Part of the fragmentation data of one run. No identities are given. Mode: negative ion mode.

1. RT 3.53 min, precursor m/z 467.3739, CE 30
mz[59.0141]=76
mz[64.0387]=65
mz[269.2485]=117
mz[270.2527]=259
mz[320.2778]=69
mz[407.8073]=62
mz[467.3756]=999

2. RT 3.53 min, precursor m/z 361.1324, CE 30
mz[59.0138]=493
mz[301.1660]=137
mz[359.1177]=82
mz[361.1335]=999

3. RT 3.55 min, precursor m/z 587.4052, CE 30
mz[89.1047]=139
mz[139.0150]=127
mz[288.2915]=999
mz[513.3661]=669

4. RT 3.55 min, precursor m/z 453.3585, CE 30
mz[59.0139]=642
mz[61.9883]=488
mz[66.9662]=246
mz[85.0414]=221
mz[99.0184]=206
mz[120.8829]=263
mz[139.9051]=223
mz[219.0511]=457
mz[221.0507]=481
mz[393.1810]=337
mz[414.2217]=252
mz[435.3476]=292
mz[453.3629]=999

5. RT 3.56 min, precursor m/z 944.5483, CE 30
mz[152.9942]=194
mz[279.2336]=248
mz[281.2494]=999
mz[282.2527]=210
mz[417.2434]=232
mz[772.8328]=199
mz[860.4866]=212
mz[870.5138]=398

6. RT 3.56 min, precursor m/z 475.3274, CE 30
mz[59.0138]=999
mz[61.9885]=135
mz[75.0390]=139
mz[87.0085]=167

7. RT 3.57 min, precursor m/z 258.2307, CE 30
mz[58.2446]=326
mz[59.0139]=533
mz[87.0091]=999
mz[175.8146]=330
mz[187.5922]=332

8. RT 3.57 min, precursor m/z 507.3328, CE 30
mz[59.0138]=999
mz[87.0088]=525
mz[225.0069]=461
mz[282.2530]=552
mz[333.8561]=385
mz[344.0157]=324

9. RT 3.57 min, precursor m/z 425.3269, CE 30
mz[55.9220]=353
mz[59.0140]=999
mz[106.9516]=360
mz[116.1450]=381
mz[407.3174]=746

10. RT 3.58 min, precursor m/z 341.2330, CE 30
mz[54.9082]=292
mz[59.0140]=627
mz[87.0086]=507
mz[87.8628]=285
mz[112.9860]=282
mz[263.7878]=296
mz[323.2602]=382
mz[341.2310]=999

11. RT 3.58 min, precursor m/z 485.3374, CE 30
mz[54.0124]=166
mz[59.0139]=660
mz[82.8922]=175
mz[264.0255]=191
mz[288.2926]=999
mz[295.3144]=194
mz[300.1615]=199
mz[478.8896]=208
mz[485.3418]=203

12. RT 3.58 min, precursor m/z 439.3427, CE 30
mz[59.0139]=434
mz[115.0072]=211
mz[174.1800]=202
mz[227.1705]=184
mz[379.3206]=228
mz[381.3373]=338
mz[382.2124]=232
mz[395.2920]=999

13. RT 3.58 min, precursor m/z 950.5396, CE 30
mz[152.9953]=695
mz[257.2287]=387
mz[301.2192]=890
mz[302.2634]=308
mz[303.2320]=999

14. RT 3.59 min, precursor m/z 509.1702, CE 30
mz[59.0138]=84
mz[293.0719]=175
mz[425.0786]=396
mz[493.1395]=999
mz[509.1702]=239

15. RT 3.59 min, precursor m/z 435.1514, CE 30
mz[59.0136]=214
mz[97.0661]=99
mz[210.7570]=92
mz[235.8270]=108
mz[403.3792]=89
mz[408.4117]=100
mz[423.7643]=91
mz[435.1531]=999

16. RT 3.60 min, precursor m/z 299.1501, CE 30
mz[59.0139]=999
mz[73.0300]=436
mz[87.0090]=654
mz[217.0033]=693
mz[253.2549]=442
mz[281.2139]=505
mz[288.2793]=343
mz[294.7451]=437
mz[299.1496]=760

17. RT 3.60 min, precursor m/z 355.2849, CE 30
mz[57.0346]=166
mz[59.0137]=202
mz[99.9578]=183
mz[297.2448]=193
mz[337.2758]=334
mz[355.2801]=999

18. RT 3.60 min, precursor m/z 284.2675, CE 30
mz[57.9209]=87
mz[59.0138]=97
mz[124.0819]=82
mz[267.1965]=121
mz[284.2667]=999

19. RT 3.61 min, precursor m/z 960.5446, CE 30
mz[152.9961]=405
mz[168.0443]=230
mz[180.2252]=189
mz[279.2340]=250
mz[281.2491]=999

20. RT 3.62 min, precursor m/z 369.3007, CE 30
mz[59.0136]=99
mz[67.0339]=42
mz[100.9924]=45
mz[351.2903]=113
mz[369.3022]=999

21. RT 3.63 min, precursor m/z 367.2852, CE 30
mz[59.0658]=280
mz[163.9220]=262
mz[323.7137]=291
mz[367.2805]=999

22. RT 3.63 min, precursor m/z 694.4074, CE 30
mz[157.0880]=463
mz[171.1040]=230
mz[205.1597]=327
mz[219.0515]=537
mz[301.2184]=999
mz[302.2218]=529
mz[318.8695]=227
mz[392.1862]=281
mz[408.1381]=221
mz[427.1893]=227
mz[471.0454]=202
mz[574.2458]=231
mz[653.2984]=631

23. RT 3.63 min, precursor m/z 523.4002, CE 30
mz[59.0139]=246
mz[61.9886]=240
mz[64.9114]=157
mz[180.0020]=177
mz[523.4003]=999

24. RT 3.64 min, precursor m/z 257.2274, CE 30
mz[59.0141]=736
mz[85.0297]=430
mz[87.0088]=438
mz[97.0666]=478
mz[113.0607]=398
mz[153.0926]=999
mz[155.0709]=398
mz[213.1148]=481

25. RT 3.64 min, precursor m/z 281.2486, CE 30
mz[156.8136]=14
mz[281.2487]=999

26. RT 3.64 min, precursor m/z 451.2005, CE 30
mz[219.0509]=999
mz[291.0898]=147
mz[391.1813]=518
mz[407.3527]=202

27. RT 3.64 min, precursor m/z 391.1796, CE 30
mz[53.1164]=124
mz[59.0138]=615
mz[61.2843]=153
mz[108.7192]=145
mz[219.0514]=999

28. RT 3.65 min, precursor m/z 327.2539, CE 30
mz[50.9889]=70
mz[59.0140]=188
mz[260.8145]=67
mz[309.2445]=156
mz[327.2515]=999

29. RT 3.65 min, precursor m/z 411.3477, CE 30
mz[59.0139]=93
mz[89.9753]=39
mz[393.3418]=111
mz[411.3518]=999

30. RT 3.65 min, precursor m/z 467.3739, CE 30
mz[51.9309]=27
mz[59.0136]=26
mz[87.0090]=23
mz[140.0125]=34
mz[194.9929]=21
mz[196.0383]=95
mz[214.0502]=26
mz[269.2483]=355
mz[270.2523]=999
mz[271.2542]=36
mz[449.3620]=45
mz[467.3760]=378

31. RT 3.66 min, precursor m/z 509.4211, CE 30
mz[150.1447]=45
mz[284.2690]=67
mz[293.0718]=163
mz[425.0753]=323
mz[426.0793]=59
mz[491.4007]=54
mz[493.1401]=999
mz[494.1409]=241
mz[509.4278]=369

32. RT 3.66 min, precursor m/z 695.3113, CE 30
mz[78.9589]=7
mz[205.1597]=6
mz[653.3011]=35
mz[695.3120]=999

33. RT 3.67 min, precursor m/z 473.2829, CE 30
mz[54.0773]=22
mz[59.0137]=109
mz[441.9575]=22
mz[473.2823]=999

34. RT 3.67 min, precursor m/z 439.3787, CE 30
mz[59.0137]=999
mz[73.0296]=731
mz[173.7897]=552
mz[381.3401]=970
mz[395.2973]=873

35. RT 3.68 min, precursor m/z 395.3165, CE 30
mz[97.1615]=181
mz[141.8960]=201
mz[264.5700]=179
mz[395.3131]=999

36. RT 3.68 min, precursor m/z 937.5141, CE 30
mz[152.9962]=486
mz[301.2184]=711
mz[302.2211]=999
mz[395.1584]=432
mz[571.3666]=469

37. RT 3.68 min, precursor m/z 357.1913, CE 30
mz[59.0139]=999
mz[75.0087]=559
mz[87.0087]=444
mz[127.1666]=285

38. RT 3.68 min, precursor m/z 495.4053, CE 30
mz[57.0349]=108
mz[59.0137]=130
mz[305.2957]=83
mz[437.3632]=102
mz[495.4062]=999

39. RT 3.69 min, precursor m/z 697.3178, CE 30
mz[77.5920]=999
mz[84.4169]=968
mz[85.7920]=856
mz[91.0413]=950
mz[135.7441]=936
mz[193.0930]=914
mz[226.4910]=821

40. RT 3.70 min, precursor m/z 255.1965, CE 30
mz[87.0088]=82
mz[255.1984]=999

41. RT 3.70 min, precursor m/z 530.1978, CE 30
mz[56.5868]=435
mz[56.8728]=423
mz[59.0138]=999
mz[61.9885]=421
mz[79.6711]=384
mz[87.1746]=342
mz[279.2260]=377
mz[288.5084]=399

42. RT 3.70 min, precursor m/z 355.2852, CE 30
mz[59.0139]=376
mz[73.0298]=143
mz[87.0081]=160
mz[297.2448]=184
mz[337.2777]=164
mz[355.2800]=999

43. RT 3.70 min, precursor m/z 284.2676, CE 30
mz[57.0506]=73
mz[59.0138]=102
mz[259.8685]=80
mz[267.0058]=71
mz[284.2669]=999

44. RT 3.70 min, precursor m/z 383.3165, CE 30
mz[59.0138]=185
mz[85.0001]=132
mz[138.0089]=130
mz[301.2196]=394
mz[339.2350]=549
mz[377.7699]=158
mz[383.3214]=999

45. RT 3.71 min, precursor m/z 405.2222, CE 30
mz[58.3342]=36
mz[59.0139]=280
mz[64.1916]=36
mz[64.7072]=38
mz[65.2442]=35
mz[405.2220]=999

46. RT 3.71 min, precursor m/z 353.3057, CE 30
mz[83.9219]=999
mz[235.9819]=822

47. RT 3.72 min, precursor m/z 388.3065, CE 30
mz[59.0138]=999
mz[227.2518]=80
mz[328.2861]=382
mz[350.0919]=86

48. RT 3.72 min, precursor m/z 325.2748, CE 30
mz[135.9837]=99
mz[160.8075]=94
mz[281.2118]=180
mz[325.2779]=999

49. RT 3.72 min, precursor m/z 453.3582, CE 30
mz[59.0138]=522
mz[62.9776]=176
mz[74.8796]=201
mz[245.8365]=144
mz[274.7297]=221
mz[312.9353]=190
mz[453.3617]=999

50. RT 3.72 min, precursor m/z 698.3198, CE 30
mz[78.9279]=54
mz[94.9114]=51
mz[100.1106]=50
mz[440.7290]=56
mz[698.3196]=999

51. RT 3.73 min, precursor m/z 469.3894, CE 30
mz[59.0139]=324
mz[451.3748]=112
mz[469.3937]=999

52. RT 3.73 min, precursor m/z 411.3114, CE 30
mz[53.9957]=261
mz[59.0135]=408
mz[167.2008]=286
mz[393.3361]=999

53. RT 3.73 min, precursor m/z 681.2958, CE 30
mz[82.0943]=165
mz[103.0403]=571
mz[429.2813]=179
mz[653.2996]=482
mz[681.3001]=999

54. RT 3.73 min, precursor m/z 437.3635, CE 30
mz[59.0138]=827
mz[180.0483]=92
mz[391.4718]=92
mz[437.3667]=999

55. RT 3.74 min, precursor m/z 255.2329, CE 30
mz[255.1228]=5
mz[255.1613]=8
mz[255.1986]=65
mz[255.2328]=999
mz[255.2872]=7
mz[255.3032]=7

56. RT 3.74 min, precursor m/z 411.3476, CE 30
mz[59.0139]=49
mz[60.8897]=36
mz[66.9092]=32
mz[128.0811]=37
mz[205.0518]=37
mz[266.0483]=33
mz[306.2449]=35
mz[349.9004]=37
mz[393.3366]=108
mz[411.3518]=999

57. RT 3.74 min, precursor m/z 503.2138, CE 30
mz[55.9132]=57
mz[59.0137]=40
mz[137.0476]=12
mz[438.4669]=12
mz[503.2142]=999

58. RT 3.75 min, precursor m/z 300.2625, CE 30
mz[55.2769]=154
mz[59.0140]=399
mz[69.7805]=166
mz[89.8134]=138
mz[117.3241]=142
mz[155.3475]=141
mz[257.2287]=268
mz[300.2622]=999

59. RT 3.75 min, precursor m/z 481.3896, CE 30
mz[59.0139]=999
mz[87.0089]=670
mz[393.8435]=737
mz[439.3108]=775

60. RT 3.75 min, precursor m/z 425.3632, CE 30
mz[59.0141]=310
mz[168.9032]=159
mz[169.9625]=184
mz[225.0089]=226
mz[425.3618]=999

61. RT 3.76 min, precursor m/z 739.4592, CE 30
mz[103.0407]=269
mz[115.0405]=678
mz[266.9850]=999
mz[281.2508]=364
mz[285.3067]=187
mz[286.9929]=431
mz[497.8773]=165
mz[665.4208]=187

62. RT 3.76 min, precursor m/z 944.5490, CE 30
mz[98.5154]=214
mz[108.7740]=263
mz[122.7124]=228
mz[122.9848]=271
mz[133.6591]=252
mz[281.2493]=999

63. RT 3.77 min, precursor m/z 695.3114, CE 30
mz[205.1605]=5
mz[427.1894]=6
mz[653.3017]=33
mz[695.3121]=999

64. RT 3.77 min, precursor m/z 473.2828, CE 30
mz[59.0137]=112
mz[112.9855]=30
mz[117.9168]=27
mz[473.2824]=999

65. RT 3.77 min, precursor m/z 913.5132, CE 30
mz[155.9599]=22
mz[277.2174]=999
mz[278.2208]=59
mz[281.2488]=30
mz[520.2335]=21
mz[913.5151]=151

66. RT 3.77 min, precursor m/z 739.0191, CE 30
mz[115.0402]=999
mz[224.2081]=143
mz[246.1159]=154
mz[266.9865]=463
mz[281.2500]=536
mz[286.9925]=262
mz[604.3708]=182

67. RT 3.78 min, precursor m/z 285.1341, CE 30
mz[59.0138]=999
mz[87.0089]=465
mz[157.9585]=427
mz[267.1962]=478
mz[285.1352]=625

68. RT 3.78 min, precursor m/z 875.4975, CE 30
mz[152.9967]=91
mz[239.2012]=999
mz[267.2349]=113
mz[875.4999]=262

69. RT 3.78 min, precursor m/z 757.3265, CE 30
mz[95.0502]=120
mz[114.9248]=83
mz[121.0293]=999
mz[152.0948]=74
mz[160.1850]=81
mz[318.9910]=74
mz[675.4367]=81

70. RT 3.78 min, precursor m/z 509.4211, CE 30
mz[61.9882]=92
mz[87.0091]=96
mz[124.9969]=85
mz[425.0763]=303
mz[493.1407]=799
mz[494.1430]=123
mz[509.4250]=999

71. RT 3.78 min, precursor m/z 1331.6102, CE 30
mz[137.9525]=999
mz[140.0992]=997
mz[506.2457]=962

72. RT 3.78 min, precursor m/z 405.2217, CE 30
mz[211.1650]=999

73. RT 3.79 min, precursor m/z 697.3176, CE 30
mz[212.6752]=784
mz[245.4605]=873
mz[248.3490]=715
mz[279.0024]=724
mz[281.2502]=999
mz[446.2676]=792

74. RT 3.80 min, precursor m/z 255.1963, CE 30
mz[255.1611]=8
mz[255.1989]=56
mz[255.2327]=999

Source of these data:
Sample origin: Caenorhabditis elegans
Acquired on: Thermo Orbitrap ID-X Tribrid
Genotype: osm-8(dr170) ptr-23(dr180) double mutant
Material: whole worms (day 1 adults)
Method: negative mode lipidomics, C18
Time: day 1 adult
Medium: NGM plates with OP50, 51 mM NaCl
Sample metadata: sample source: C.Elegans tissue
Project: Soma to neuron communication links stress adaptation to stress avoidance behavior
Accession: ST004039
